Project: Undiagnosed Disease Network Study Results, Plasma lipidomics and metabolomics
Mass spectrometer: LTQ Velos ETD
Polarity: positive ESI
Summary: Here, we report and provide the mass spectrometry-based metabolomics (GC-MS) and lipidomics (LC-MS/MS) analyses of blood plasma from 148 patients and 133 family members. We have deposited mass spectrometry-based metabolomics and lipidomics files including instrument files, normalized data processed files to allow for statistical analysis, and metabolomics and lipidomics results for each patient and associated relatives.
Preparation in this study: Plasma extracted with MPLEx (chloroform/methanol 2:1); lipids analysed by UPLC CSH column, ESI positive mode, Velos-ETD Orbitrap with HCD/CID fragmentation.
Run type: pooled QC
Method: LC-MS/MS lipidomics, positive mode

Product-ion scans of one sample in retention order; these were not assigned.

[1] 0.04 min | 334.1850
MZ = [97.117, 99.023, 101.062, 109.104, 113.039, 115.079, 149.020, 157.090, 167.067, 169.074, 171.100, 215.111, 257.230, 267.149, 271.083, 299.082, 316.270, 317.227]
abundance = [0.512, 0.199, 0.453, 0.178, 0.268, 0.161, 0.167, 0.142, 0.192, 0.270, 0.408, 0.180, 0.117, 0.114, 0.143, 0.223, 0.479, 1.000]

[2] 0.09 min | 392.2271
MZ = [97.111, 99.092, 111.121, 113.063, 115.106, 123.116, 127.091, 148.967, 157.050, 171.116, 262.195, 280.171, 329.314, 332.254, 356.361, 357.254, 374.315, 375.187]
abundance = [0.196, 0.267, 0.098, 0.230, 0.101, 0.125, 0.116, 0.126, 0.257, 0.098, 0.114, 0.088, 0.117, 0.116, 0.108, 0.297, 0.512, 1.000]

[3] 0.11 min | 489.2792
MZ = [357.066, 358.208, 359.272, 369.282, 391.092, 401.392, 411.258, 415.245, 429.150, 431.173, 443.140, 444.417, 445.294, 454.329, 470.425, 471.305, 472.255, 480.980]
abundance = [0.177, 0.111, 0.218, 0.189, 0.115, 0.222, 0.112, 0.137, 0.292, 0.247, 0.138, 0.109, 0.280, 0.239, 0.126, 1.000, 0.855, 0.857]

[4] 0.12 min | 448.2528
MZ = [97.029, 109.129, 111.046, 113.113, 115.034, 123.106, 141.153, 157.090, 169.076, 187.167, 204.092, 318.136, 371.177, 385.204, 413.214, 430.291, 431.241, 448.259]
abundance = [0.088, 0.131, 0.081, 0.119, 0.182, 0.156, 0.073, 0.189, 0.251, 0.093, 0.097, 0.373, 0.173, 0.128, 0.346, 0.272, 1.000, 0.135]

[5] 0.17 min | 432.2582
MZ = [99.088, 303.297, 313.159, 319.147, 320.836, 322.966, 333.227, 335.176, 345.111, 356.380, 373.164, 382.386, 387.250, 397.483, 398.252, 414.375, 415.308, 416.223]
abundance = [0.078, 0.062, 0.058, 0.057, 0.080, 0.065, 0.090, 0.119, 0.083, 0.074, 0.094, 0.079, 0.086, 0.097, 0.129, 0.062, 0.585, 1.000]

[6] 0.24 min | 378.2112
MZ = [95.106, 97.066, 99.065, 101.003, 109.136, 111.107, 113.051, 115.062, 123.136, 141.067, 155.174, 157.031, 191.144, 248.165, 333.392, 343.188, 360.210, 361.233]
abundance = [0.158, 0.411, 0.631, 0.418, 0.158, 0.277, 0.389, 0.568, 0.320, 0.341, 0.153, 0.632, 0.172, 0.426, 0.165, 0.483, 0.825, 1.000]

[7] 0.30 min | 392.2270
MZ = [97.093, 99.053, 111.135, 113.113, 115.126, 127.141, 141.158, 149.127, 157.090, 167.132, 262.165, 329.292, 332.304, 341.236, 357.181, 373.440, 374.286, 375.209]
abundance = [0.145, 0.198, 0.086, 0.252, 0.122, 0.087, 0.067, 0.121, 0.304, 0.072, 0.078, 0.128, 0.079, 0.091, 0.349, 0.101, 0.511, 1.000]

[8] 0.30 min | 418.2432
MZ = [97.064, 99.043, 113.060, 123.080, 123.971, 149.021, 190.970, 236.926, 251.123, 341.363, 356.745, 408.668]
abundance = [0.576, 0.782, 0.513, 1.000, 0.433, 0.464, 0.464, 0.421, 0.433, 0.486, 0.478, 0.545]

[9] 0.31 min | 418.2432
MZ = [249.269, 275.269, 299.256, 305.240, 313.213, 319.227, 342.247, 359.247, 361.281, 363.257, 373.367, 374.319, 375.265, 377.341, 383.194, 384.204, 401.302, 402.235]
abundance = [0.068, 0.085, 0.071, 0.073, 0.079, 0.093, 0.079, 0.176, 0.119, 0.068, 0.134, 0.079, 0.095, 0.073, 0.143, 0.190, 1.000, 0.617]

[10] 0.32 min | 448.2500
MZ = [97.111, 99.071, 109.036, 111.103, 113.137, 115.052, 122.999, 141.116, 157.073, 165.158, 169.068, 318.187, 371.120, 385.300, 413.154, 430.431, 431.232, 448.255]
abundance = [0.135, 0.140, 0.122, 0.116, 0.114, 0.147, 0.145, 0.129, 0.130, 0.081, 0.252, 0.384, 0.109, 0.095, 0.395, 0.343, 1.000, 0.115]

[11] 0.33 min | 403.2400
MZ = [123.087, 255.207, 271.117, 304.964, 326.144, 327.278, 329.234, 340.154, 343.214, 345.204, 357.432, 358.271, 359.216, 367.307, 368.232, 375.266, 385.095, 386.212]
abundance = [0.082, 0.114, 0.095, 0.111, 0.120, 0.063, 0.172, 0.098, 0.151, 0.094, 0.103, 0.140, 0.076, 0.133, 0.151, 0.075, 1.000, 0.761]

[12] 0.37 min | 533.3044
MZ = [343.203, 345.188, 363.311, 403.304, 413.180, 435.145, 445.373, 457.407, 471.426, 473.293, 475.418, 487.413, 489.390, 498.368, 514.843, 515.474, 516.353, 524.836]
abundance = [0.202, 0.118, 0.114, 0.378, 0.126, 0.193, 0.118, 0.129, 0.130, 0.273, 0.256, 0.127, 0.164, 0.200, 0.306, 0.736, 0.583, 1.000]

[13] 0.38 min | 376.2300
MZ = [97.072, 99.045, 101.111, 108.998, 111.137, 113.056, 115.027, 123.117, 125.105, 141.081, 157.025, 169.112, 246.099, 299.078, 331.259, 341.159, 358.354, 359.148]
abundance = [0.123, 0.387, 0.073, 0.069, 0.073, 0.093, 0.084, 0.060, 0.059, 0.061, 0.581, 0.080, 0.061, 0.078, 0.073, 0.473, 0.235, 1.000]

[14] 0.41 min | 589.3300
MZ = [179.162, 343.318, 369.153, 399.276, 401.250, 445.379, 459.343, 469.334, 491.146, 501.473, 512.312, 513.387, 529.499, 531.454, 554.319, 557.428, 571.356, 572.443]
abundance = [0.138, 0.169, 0.162, 0.195, 0.218, 0.142, 0.461, 0.186, 0.347, 0.270, 0.139, 0.161, 0.303, 0.153, 0.365, 0.210, 1.000, 0.621]

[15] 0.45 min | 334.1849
MZ = [97.133, 99.136, 101.033, 111.113, 113.013, 115.017, 123.065, 125.143, 141.114, 149.120, 157.077, 167.095, 169.032, 171.192, 215.147, 298.922, 316.207, 317.109]
abundance = [0.292, 0.219, 0.290, 0.281, 0.318, 0.255, 0.118, 0.133, 0.153, 0.292, 0.220, 0.234, 0.236, 0.293, 0.112, 0.196, 0.533, 1.000]

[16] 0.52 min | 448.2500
MZ = [97.043, 99.047, 113.045, 115.117, 123.129, 125.060, 126.979, 141.032, 157.061, 169.087, 204.207, 318.238, 371.105, 381.322, 385.178, 413.127, 430.257, 431.209]
abundance = [0.199, 0.153, 0.151, 0.194, 0.161, 0.113, 0.102, 0.147, 0.136, 0.254, 0.125, 0.473, 0.214, 0.111, 0.139, 0.315, 0.213, 1.000]

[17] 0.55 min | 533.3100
MZ = [122.923, 327.304, 343.232, 403.241, 413.217, 435.220, 445.289, 457.367, 473.240, 475.199, 487.395, 489.380, 497.158, 498.284, 515.229, 516.291, 522.155, 524.887]
abundance = [0.139, 0.122, 0.241, 0.356, 0.178, 0.125, 0.253, 0.127, 0.171, 0.346, 0.119, 0.147, 0.149, 0.331, 1.000, 0.964, 0.159, 0.815]

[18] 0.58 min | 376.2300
MZ = [97.075, 99.070, 111.103, 113.126, 115.144, 125.087, 141.160, 157.062, 169.111, 171.170, 299.242, 313.193, 316.229, 331.245, 340.170, 341.207, 357.284, 359.217]
abundance = [0.138, 0.355, 0.062, 0.099, 0.068, 0.057, 0.061, 0.509, 0.077, 0.054, 0.062, 0.063, 0.056, 0.081, 0.048, 0.361, 0.051, 1.000]

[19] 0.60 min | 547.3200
MZ = [303.283, 307.235, 341.167, 343.264, 373.151, 417.356, 427.196, 449.138, 459.225, 471.363, 473.317, 487.323, 489.316, 503.298, 512.118, 529.231, 530.342, 538.699]
abundance = [0.088, 0.090, 0.086, 0.098, 0.086, 0.404, 0.132, 0.265, 0.183, 0.111, 0.132, 0.241, 0.185, 0.154, 0.364, 1.000, 0.432, 0.091]

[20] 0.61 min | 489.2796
MZ = [269.157, 271.003, 283.171, 285.040, 297.221, 329.265, 359.275, 369.273, 391.193, 429.198, 431.321, 445.228, 454.289, 471.312, 472.222, 477.877, 480.338, 480.986]
abundance = [0.117, 0.120, 0.113, 0.184, 0.098, 0.095, 0.196, 0.202, 0.111, 0.250, 0.133, 0.147, 0.251, 1.000, 0.890, 0.104, 0.196, 0.635]

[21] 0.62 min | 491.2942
MZ = [111.042, 113.074, 123.027, 141.029, 157.130, 169.019, 362.183, 415.316, 429.247, 432.314, 439.305, 447.262, 457.315, 473.523, 474.495, 475.283, 483.540, 491.299]
abundance = [0.156, 0.107, 0.152, 0.099, 0.154, 0.103, 0.360, 0.089, 0.130, 0.226, 0.126, 0.121, 0.301, 0.155, 0.625, 0.580, 0.107, 1.000]

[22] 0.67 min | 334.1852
MZ = [95.123, 101.079, 109.069, 113.093, 115.066, 123.157, 131.094, 149.179, 157.087, 167.064, 169.126, 171.065, 204.211, 215.160, 271.216, 299.272, 316.215, 317.249]
abundance = [0.075, 0.213, 0.115, 0.231, 0.234, 0.079, 0.081, 0.113, 0.161, 0.150, 0.263, 0.293, 0.104, 0.136, 0.079, 0.083, 0.335, 1.000]

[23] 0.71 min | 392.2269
MZ = [97.137, 99.017, 101.140, 111.068, 113.114, 115.147, 123.081, 149.070, 157.038, 262.088, 329.156, 332.270, 341.192, 346.381, 357.169, 373.310, 374.301, 375.193]
abundance = [0.239, 0.270, 0.096, 0.150, 0.202, 0.116, 0.150, 0.146, 0.233, 0.098, 0.143, 0.112, 0.097, 0.090, 0.421, 0.148, 0.648, 1.000]

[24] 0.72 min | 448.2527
MZ = [97.041, 99.095, 109.101, 113.090, 115.052, 123.105, 141.149, 157.058, 169.076, 204.119, 318.282, 371.118, 381.298, 385.281, 413.319, 430.375, 431.259, 448.257]
abundance = [0.179, 0.170, 0.146, 0.099, 0.167, 0.128, 0.147, 0.185, 0.278, 0.113, 0.382, 0.179, 0.089, 0.119, 0.365, 0.242, 1.000, 0.135]

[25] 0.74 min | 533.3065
MZ = [255.136, 327.167, 343.185, 403.117, 433.167, 435.155, 445.276, 459.232, 473.270, 475.201, 487.373, 497.274, 498.248, 515.238, 516.344, 521.847, 524.842, 533.311]
abundance = [0.116, 0.118, 0.206, 0.348, 0.146, 0.115, 0.187, 0.129, 0.302, 0.196, 0.150, 0.121, 0.219, 0.843, 0.691, 0.162, 1.000, 0.982]

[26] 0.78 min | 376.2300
MZ = [97.082, 99.105, 101.072, 109.081, 111.071, 113.062, 115.114, 123.127, 157.099, 169.186, 299.231, 313.331, 316.349, 325.210, 331.261, 341.204, 358.415, 359.196]
abundance = [0.100, 0.383, 0.051, 0.060, 0.060, 0.098, 0.079, 0.066, 0.486, 0.057, 0.057, 0.050, 0.058, 0.049, 0.095, 0.460, 0.188, 1.000]

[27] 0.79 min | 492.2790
MZ = [113.038, 115.074, 123.067, 157.145, 169.038, 183.138, 248.143, 271.082, 287.116, 362.290, 429.287, 431.468, 432.333, 456.311, 457.289, 473.363, 474.344, 475.227]
abundance = [0.260, 0.135, 0.295, 0.255, 0.148, 0.106, 0.107, 0.113, 0.117, 0.485, 0.109, 0.108, 0.351, 0.158, 0.347, 0.185, 0.841, 1.000]

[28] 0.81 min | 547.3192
MZ = [341.235, 345.261, 417.268, 427.316, 449.258, 459.363, 471.390, 473.398, 484.356, 486.704, 487.363, 489.435, 503.374, 511.252, 512.320, 513.325, 529.324, 530.330]
abundance = [0.108, 0.084, 0.385, 0.122, 0.147, 0.165, 0.085, 0.106, 0.086, 0.090, 0.165, 0.136, 0.087, 0.090, 0.157, 0.077, 1.000, 0.445]

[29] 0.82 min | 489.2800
MZ = [255.137, 283.096, 357.243, 359.299, 369.263, 391.161, 401.169, 413.295, 415.223, 425.496, 429.134, 443.276, 445.285, 454.324, 471.121, 472.283, 480.885, 489.274]
abundance = [0.113, 0.101, 0.107, 0.166, 0.097, 0.152, 0.243, 0.093, 0.144, 0.113, 0.295, 0.125, 0.101, 0.128, 1.000, 0.985, 0.933, 0.885]

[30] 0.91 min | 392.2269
MZ = [99.014, 101.057, 109.092, 111.079, 113.056, 115.046, 123.074, 149.134, 157.100, 169.111, 171.135, 262.185, 329.196, 341.262, 357.284, 373.276, 374.257, 375.162]
abundance = [0.276, 0.120, 0.095, 0.127, 0.305, 0.182, 0.119, 0.095, 0.320, 0.130, 0.073, 0.104, 0.123, 0.124, 0.344, 0.103, 0.704, 1.000]

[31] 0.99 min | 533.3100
MZ = [345.247, 360.241, 403.213, 413.290, 419.256, 433.225, 435.239, 445.257, 473.335, 475.312, 487.318, 489.209, 497.424, 498.326, 515.328, 516.346, 522.017, 524.925]
abundance = [0.117, 0.141, 0.371, 0.130, 0.130, 0.135, 0.232, 0.239, 0.345, 0.190, 0.131, 0.175, 0.105, 0.289, 1.000, 0.776, 0.118, 0.818]

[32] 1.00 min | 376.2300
MZ = [97.082, 99.059, 109.057, 111.126, 113.116, 115.105, 123.064, 139.112, 141.115, 157.061, 169.126, 299.176, 313.276, 316.273, 331.261, 341.221, 358.387, 359.219]
abundance = [0.145, 0.364, 0.063, 0.047, 0.100, 0.058, 0.060, 0.042, 0.050, 0.419, 0.071, 0.099, 0.063, 0.048, 0.059, 0.361, 0.205, 1.000]

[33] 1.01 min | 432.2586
MZ = [111.054, 275.237, 303.232, 313.196, 321.103, 323.037, 333.250, 335.175, 369.263, 373.186, 375.200, 387.364, 388.317, 397.291, 398.271, 414.508, 415.328, 416.231]
abundance = [0.059, 0.058, 0.112, 0.065, 0.089, 0.088, 0.057, 0.064, 0.055, 0.076, 0.067, 0.130, 0.087, 0.075, 0.171, 0.057, 0.707, 1.000]

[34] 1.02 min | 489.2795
MZ = [299.283, 355.334, 359.215, 369.145, 385.250, 401.348, 415.352, 426.309, 429.145, 431.023, 443.305, 445.322, 453.168, 454.140, 471.198, 472.259, 480.781, 489.280]
abundance = [0.066, 0.065, 0.214, 0.109, 0.094, 0.188, 0.070, 0.076, 0.147, 0.286, 0.101, 0.168, 0.099, 0.108, 1.000, 0.716, 0.691, 0.813]

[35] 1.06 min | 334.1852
MZ = [97.066, 99.074, 101.047, 109.140, 113.130, 115.116, 123.130, 149.134, 155.168, 157.036, 167.043, 169.131, 171.102, 215.027, 267.229, 299.260, 316.216, 317.148]
abundance = [0.308, 0.181, 0.375, 0.179, 0.233, 0.161, 0.203, 0.251, 0.120, 0.241, 0.102, 0.225, 0.296, 0.124, 0.113, 0.180, 0.391, 1.000]

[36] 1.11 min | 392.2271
MZ = [99.069, 113.071, 115.094, 123.152, 125.068, 126.999, 141.179, 149.050, 157.102, 169.125, 171.154, 262.237, 329.223, 332.256, 357.209, 373.447, 374.306, 375.207]
abundance = [0.261, 0.225, 0.177, 0.128, 0.081, 0.087, 0.074, 0.090, 0.266, 0.073, 0.104, 0.113, 0.124, 0.114, 0.284, 0.089, 0.564, 1.000]

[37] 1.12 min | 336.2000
MZ = [101.141, 111.103, 113.097, 123.075, 131.176, 206.132, 222.228, 248.177, 273.008, 274.250, 276.234, 277.274, 278.201, 290.205, 291.218, 301.248, 318.332, 319.202]
abundance = [0.098, 0.078, 0.094, 0.107, 0.091, 0.067, 0.072, 0.098, 0.058, 0.101, 0.161, 0.064, 0.076, 0.068, 0.071, 0.085, 1.000, 0.360]

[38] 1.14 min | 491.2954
MZ = [111.079, 113.065, 123.124, 125.104, 157.063, 169.144, 171.112, 247.963, 362.310, 415.275, 417.282, 429.276, 432.414, 434.352, 457.181, 473.296, 474.339, 475.227]
abundance = [0.139, 0.180, 0.262, 0.130, 0.173, 0.139, 0.118, 0.158, 0.420, 0.134, 0.116, 0.151, 0.198, 0.110, 0.315, 0.231, 0.738, 1.000]

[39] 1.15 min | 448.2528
MZ = [99.020, 109.112, 113.140, 115.115, 123.056, 125.056, 141.124, 157.048, 169.089, 187.018, 204.090, 318.191, 371.191, 385.273, 413.206, 429.372, 430.438, 431.246]
abundance = [0.143, 0.111, 0.109, 0.135, 0.221, 0.099, 0.086, 0.156, 0.262, 0.099, 0.111, 0.388, 0.126, 0.130, 0.308, 0.105, 0.273, 1.000]

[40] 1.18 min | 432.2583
MZ = [111.119, 123.075, 171.183, 279.239, 303.229, 313.295, 320.768, 323.001, 335.134, 345.316, 373.297, 375.250, 387.282, 389.381, 397.294, 398.193, 415.199, 416.285]
abundance = [0.056, 0.075, 0.057, 0.055, 0.079, 0.087, 0.079, 0.058, 0.061, 0.071, 0.130, 0.063, 0.115, 0.064, 0.082, 0.103, 0.774, 1.000]

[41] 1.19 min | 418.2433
MZ = [113.078, 251.217, 275.265, 289.140, 305.193, 319.233, 321.040, 331.257, 345.193, 359.254, 361.262, 373.257, 375.247, 377.299, 383.276, 384.283, 401.274, 402.270]
abundance = [0.059, 0.063, 0.098, 0.071, 0.075, 0.055, 0.069, 0.088, 0.087, 0.148, 0.072, 0.133, 0.123, 0.063, 0.136, 0.113, 1.000, 0.456]

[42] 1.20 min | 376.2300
MZ = [97.103, 99.054, 109.054, 113.077, 123.140, 125.054, 141.161, 157.055, 169.176, 183.178, 299.092, 301.190, 313.270, 316.213, 331.327, 341.167, 358.374, 359.222]
abundance = [0.175, 0.377, 0.041, 0.089, 0.075, 0.045, 0.056, 0.542, 0.075, 0.041, 0.068, 0.054, 0.068, 0.072, 0.058, 0.388, 0.246, 1.000]

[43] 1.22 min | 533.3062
MZ = [123.097, 255.203, 345.032, 347.250, 359.356, 403.309, 413.287, 435.128, 445.345, 456.120, 471.389, 473.356, 475.219, 498.370, 515.334, 516.386, 522.025, 524.846]
abundance = [0.092, 0.119, 0.130, 0.104, 0.106, 0.237, 0.142, 0.197, 0.106, 0.131, 0.115, 0.254, 0.203, 0.306, 1.000, 0.701, 0.135, 0.605]

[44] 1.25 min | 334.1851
MZ = [99.090, 101.069, 111.106, 113.048, 115.109, 123.136, 141.071, 149.185, 157.134, 167.144, 171.073, 215.224, 225.245, 257.183, 271.279, 299.230, 316.181, 317.179]
abundance = [0.197, 0.277, 0.159, 0.187, 0.254, 0.200, 0.066, 0.133, 0.161, 0.173, 0.218, 0.101, 0.071, 0.086, 0.065, 0.189, 0.467, 1.000]

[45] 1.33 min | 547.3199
MZ = [359.292, 361.236, 373.201, 417.335, 427.157, 449.039, 459.336, 471.241, 473.273, 487.310, 489.333, 503.382, 511.420, 512.345, 515.283, 529.269, 530.282, 547.322]
abundance = [0.091, 0.119, 0.098, 0.649, 0.111, 0.232, 0.261, 0.088, 0.136, 0.244, 0.177, 0.165, 0.115, 0.308, 0.096, 1.000, 0.508, 0.861]

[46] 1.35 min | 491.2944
MZ = [111.148, 113.089, 123.083, 139.124, 141.063, 169.120, 181.152, 215.092, 362.315, 404.370, 429.379, 432.283, 439.382, 445.398, 457.289, 473.440, 474.360, 475.241]
abundance = [0.098, 0.165, 0.311, 0.102, 0.109, 0.144, 0.128, 0.099, 0.484, 0.108, 0.113, 0.374, 0.115, 0.100, 0.437, 0.251, 0.827, 1.000]

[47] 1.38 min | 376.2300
MZ = [97.080, 99.070, 109.052, 111.020, 113.059, 115.118, 141.102, 157.052, 169.069, 171.103, 229.059, 299.121, 301.110, 313.202, 331.257, 341.195, 358.398, 359.195]
abundance = [0.122, 0.384, 0.043, 0.087, 0.071, 0.048, 0.063, 0.566, 0.132, 0.060, 0.046, 0.082, 0.050, 0.069, 0.085, 0.335, 0.202, 1.000]

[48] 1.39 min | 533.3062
MZ = [271.066, 327.239, 343.279, 345.269, 403.189, 413.221, 435.166, 445.280, 473.244, 475.385, 489.312, 498.228, 514.686, 515.345, 516.321, 521.986, 524.912, 533.307]
abundance = [0.165, 0.144, 0.160, 0.131, 0.401, 0.154, 0.255, 0.138, 0.432, 0.349, 0.215, 0.340, 0.198, 0.956, 0.708, 0.163, 0.739, 1.000]

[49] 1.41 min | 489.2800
MZ = [255.218, 295.220, 357.198, 359.309, 369.140, 391.166, 401.333, 415.250, 426.331, 429.244, 431.384, 443.218, 445.238, 453.530, 454.291, 471.212, 472.229, 480.811]
abundance = [0.097, 0.097, 0.127, 0.195, 0.190, 0.115, 0.191, 0.102, 0.104, 0.143, 0.152, 0.182, 0.115, 0.165, 0.209, 1.000, 0.985, 0.882]

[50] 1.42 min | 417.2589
MZ = [99.047, 111.132, 113.136, 115.155, 123.114, 137.119, 139.180, 157.063, 167.192, 169.152, 341.151, 343.170, 355.308, 358.252, 373.264, 383.109, 399.351, 401.093]
abundance = [0.139, 0.036, 0.070, 0.035, 0.063, 0.046, 0.035, 0.077, 0.034, 0.041, 0.126, 0.042, 0.113, 0.061, 0.082, 0.313, 0.052, 1.000]

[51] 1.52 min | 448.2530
MZ = [97.100, 99.057, 109.079, 111.101, 113.078, 115.071, 123.117, 157.140, 169.057, 187.093, 204.201, 318.149, 371.193, 385.162, 413.249, 429.453, 430.403, 431.284]
abundance = [0.122, 0.173, 0.129, 0.098, 0.151, 0.187, 0.134, 0.168, 0.247, 0.099, 0.110, 0.350, 0.166, 0.127, 0.354, 0.101, 0.236, 1.000]

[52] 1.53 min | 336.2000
MZ = [95.101, 97.104, 99.109, 115.074, 123.137, 131.069, 164.087, 206.211, 222.210, 248.280, 272.897, 276.226, 278.180, 290.168, 291.299, 301.247, 318.225, 319.144]
abundance = [0.091, 0.179, 0.102, 0.182, 0.129, 0.075, 0.076, 0.078, 0.106, 0.110, 0.082, 0.140, 0.085, 0.102, 0.079, 0.090, 1.000, 0.537]

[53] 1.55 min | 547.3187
MZ = [329.266, 357.263, 373.291, 415.136, 417.198, 427.296, 443.285, 449.079, 459.216, 485.463, 487.198, 489.317, 503.308, 511.321, 512.391, 529.202, 530.233, 547.323]
abundance = [0.094, 0.128, 0.092, 0.087, 0.509, 0.141, 0.093, 0.216, 0.174, 0.092, 0.259, 0.195, 0.143, 0.142, 0.213, 1.000, 0.605, 0.687]

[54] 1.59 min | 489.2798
MZ = [123.040, 329.223, 357.281, 359.231, 369.271, 385.265, 391.149, 401.291, 412.414, 429.170, 431.276, 443.333, 444.279, 453.430, 454.286, 471.339, 472.257, 480.851]
abundance = [0.138, 0.111, 0.121, 0.242, 0.175, 0.109, 0.150, 0.258, 0.115, 0.244, 0.137, 0.147, 0.118, 0.137, 0.162, 0.818, 1.000, 0.789]

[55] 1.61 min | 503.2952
MZ = [281.147, 330.289, 371.325, 373.310, 383.153, 405.136, 415.198, 426.179, 443.296, 445.338, 457.285, 458.267, 459.260, 467.323, 468.338, 484.689, 485.345, 486.314]
abundance = [0.152, 0.115, 0.150, 0.331, 0.180, 0.237, 0.184, 0.128, 0.278, 0.257, 0.137, 0.105, 0.170, 0.153, 0.253, 0.327, 1.000, 0.901]

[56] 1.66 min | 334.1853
MZ = [97.109, 101.140, 111.112, 139.115, 141.154, 149.099, 157.036, 169.143, 171.182, 179.048, 204.147, 215.164, 257.233, 271.331, 274.226, 299.182, 316.356, 317.180]
abundance = [0.370, 0.282, 0.164, 0.087, 0.073, 0.145, 0.320, 0.232, 0.240, 0.082, 0.073, 0.109, 0.131, 0.100, 0.079, 0.135, 0.341, 1.000]

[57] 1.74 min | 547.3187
MZ = [229.191, 361.173, 417.316, 427.333, 443.207, 447.333, 449.108, 459.331, 471.306, 487.092, 489.333, 501.126, 503.266, 511.277, 512.397, 528.635, 529.382, 530.375]
abundance = [0.105, 0.113, 0.431, 0.141, 0.156, 0.143, 0.188, 0.150, 0.139, 0.336, 0.224, 0.166, 0.117, 0.178, 0.388, 0.293, 1.000, 0.554]

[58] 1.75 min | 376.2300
MZ = [97.043, 99.027, 111.046, 113.117, 115.138, 123.080, 141.053, 157.031, 169.103, 171.099, 246.241, 299.199, 301.062, 316.294, 341.173, 357.409, 358.268, 359.195]
abundance = [0.118, 0.357, 0.056, 0.118, 0.081, 0.086, 0.067, 0.553, 0.077, 0.055, 0.064, 0.067, 0.057, 0.047, 0.361, 0.057, 0.227, 1.000]

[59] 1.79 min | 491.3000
MZ = [286.209, 289.219, 291.279, 307.343, 318.390, 321.160, 361.287, 391.378, 403.330, 417.354, 431.269, 433.214, 445.386, 455.467, 456.330, 472.563, 473.371, 474.324]
abundance = [0.101, 0.100, 0.083, 0.089, 0.089, 0.106, 0.121, 0.127, 0.251, 0.100, 0.307, 0.184, 0.104, 0.090, 0.183, 0.152, 1.000, 0.684]

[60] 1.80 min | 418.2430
MZ = [90.918, 94.099, 97.065, 99.043, 105.004, 113.060, 120.901, 123.080, 189.887, 235.852, 281.835, 308.324, 331.187, 401.277]
abundance = [0.338, 0.358, 0.687, 0.512, 0.375, 0.587, 0.344, 1.000, 0.269, 0.310, 0.298, 0.308, 0.464, 0.483]

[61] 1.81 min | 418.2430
MZ = [99.132, 263.204, 275.248, 289.207, 299.117, 305.229, 331.278, 345.252, 357.294, 359.246, 361.214, 373.250, 374.310, 377.293, 383.228, 384.242, 401.276, 402.227]
abundance = [0.069, 0.076, 0.086, 0.074, 0.068, 0.067, 0.073, 0.085, 0.089, 0.218, 0.132, 0.109, 0.070, 0.068, 0.139, 0.122, 1.000, 0.679]

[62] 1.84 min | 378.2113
MZ = [97.091, 99.136, 101.018, 111.082, 113.060, 123.046, 125.053, 139.096, 141.185, 151.198, 157.121, 248.191, 289.085, 327.232, 342.350, 343.235, 360.231, 361.265]
abundance = [0.548, 0.598, 0.337, 0.224, 0.380, 0.492, 0.133, 0.144, 0.307, 0.103, 0.583, 0.394, 0.106, 0.108, 0.115, 0.189, 1.000, 0.923]

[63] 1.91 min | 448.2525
MZ = [97.099, 99.065, 101.080, 109.090, 111.028, 113.016, 115.072, 123.063, 141.141, 157.038, 169.107, 204.222, 318.265, 371.328, 385.319, 413.263, 430.385, 431.282]
abundance = [0.149, 0.154, 0.076, 0.136, 0.080, 0.135, 0.167, 0.151, 0.099, 0.178, 0.281, 0.074, 0.317, 0.097, 0.095, 0.309, 0.363, 1.000]

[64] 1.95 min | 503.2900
MZ = [123.130, 371.292, 373.250, 383.145, 399.281, 405.161, 415.213, 426.330, 427.259, 429.429, 443.264, 445.309, 457.238, 459.267, 467.277, 468.313, 485.211, 486.224]
abundance = [0.111, 0.101, 0.231, 0.089, 0.100, 0.213, 0.122, 0.133, 0.090, 0.106, 0.300, 0.167, 0.108, 0.126, 0.097, 0.247, 1.000, 0.828]

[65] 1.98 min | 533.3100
MZ = [343.305, 347.187, 403.273, 413.106, 435.057, 445.358, 456.313, 457.383, 459.336, 473.388, 475.158, 480.471, 489.329, 497.597, 498.360, 515.345, 516.269, 524.822]
abundance = [0.126, 0.113, 0.409, 0.158, 0.144, 0.204, 0.114, 0.172, 0.114, 0.324, 0.235, 0.107, 0.166, 0.131, 0.365, 1.000, 0.658, 0.673]

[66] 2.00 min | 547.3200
MZ = [361.172, 403.296, 417.266, 427.316, 447.359, 449.121, 453.317, 459.305, 471.263, 485.399, 487.080, 489.232, 503.369, 511.265, 512.394, 528.781, 529.480, 530.330]
abundance = [0.146, 0.167, 0.771, 0.179, 0.149, 0.283, 0.143, 0.270, 0.141, 0.140, 0.286, 0.285, 0.149, 0.218, 0.429, 0.649, 1.000, 0.666]

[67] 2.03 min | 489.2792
MZ = [123.096, 269.122, 299.245, 359.218, 369.273, 391.196, 401.171, 428.724, 429.421, 431.420, 443.451, 444.344, 445.338, 453.382, 454.251, 471.199, 472.308, 480.886]
abundance = [0.143, 0.114, 0.101, 0.202, 0.162, 0.156, 0.135, 0.155, 0.101, 0.121, 0.186, 0.101, 0.126, 0.118, 0.230, 1.000, 0.816, 0.620]

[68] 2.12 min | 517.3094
MZ = [255.217, 300.149, 313.107, 385.299, 387.302, 389.307, 397.299, 401.177, 429.302, 441.469, 443.353, 457.282, 459.189, 473.291, 481.410, 482.338, 499.276, 500.333]
abundance = [0.210, 0.124, 0.117, 0.184, 0.321, 0.128, 0.155, 0.152, 0.166, 0.166, 0.116, 0.270, 0.215, 0.115, 0.232, 0.286, 1.000, 0.697]

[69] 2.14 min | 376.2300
MZ = [97.134, 99.030, 101.124, 111.010, 113.085, 115.143, 123.114, 141.090, 157.029, 169.185, 171.163, 299.184, 313.258, 316.265, 330.991, 341.196, 358.309, 359.199]
abundance = [0.156, 0.426, 0.055, 0.083, 0.112, 0.068, 0.093, 0.061, 0.490, 0.084, 0.071, 0.080, 0.056, 0.072, 0.404, 0.367, 0.217, 1.000]

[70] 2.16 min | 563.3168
MZ = [433.260, 503.328, 527.266, 528.371, 545.413, 546.320, 554.119, 554.918]
abundance = [0.024, 0.027, 0.026, 0.026, 0.106, 0.059, 1.000, 0.224]

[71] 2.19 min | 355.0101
MZ = [123.160, 181.208, 209.062, 225.101, 239.258, 247.290, 255.135, 267.221, 277.238, 293.051, 295.078, 297.149, 299.219, 309.104, 311.119, 319.284, 337.091, 338.145]
abundance = [0.060, 0.058, 0.048, 0.049, 0.053, 0.052, 0.086, 0.144, 0.052, 0.204, 0.410, 0.097, 0.049, 0.694, 0.061, 0.123, 1.000, 0.046]

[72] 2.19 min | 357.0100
MZ = [133.085, 143.081, 240.998, 247.092, 252.997, 267.012, 295.008, 295.993, 296.986, 310.008, 311.002, 313.018, 338.997, 357.008]
abundance = [0.005, 0.017, 0.006, 0.116, 0.019, 0.035, 0.017, 0.012, 0.180, 0.009, 0.156, 0.015, 0.013, 1.000]

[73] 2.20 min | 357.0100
MZ = [113.079, 169.159, 225.183, 253.183, 257.158, 269.234, 293.294, 295.187, 297.042, 310.234, 311.176, 315.195, 321.290, 338.379, 339.196, 340.292, 348.084, 348.751]
abundance = [0.125, 0.125, 0.098, 0.097, 0.116, 0.137, 0.092, 0.192, 0.501, 0.096, 0.537, 0.127, 0.192, 0.217, 1.000, 0.121, 0.374, 0.235]

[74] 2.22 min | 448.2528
MZ = [97.088, 99.040, 109.110, 111.074, 113.110, 115.080, 123.078, 127.117, 141.102, 156.981, 169.064, 204.162, 318.176, 371.225, 385.247, 413.144, 430.412, 431.252]
abundance = [0.071, 0.066, 0.047, 0.041, 0.065, 0.062, 0.070, 0.036, 0.054, 0.059, 0.121, 0.037, 0.142, 0.055, 0.041, 0.160, 0.282, 1.000]
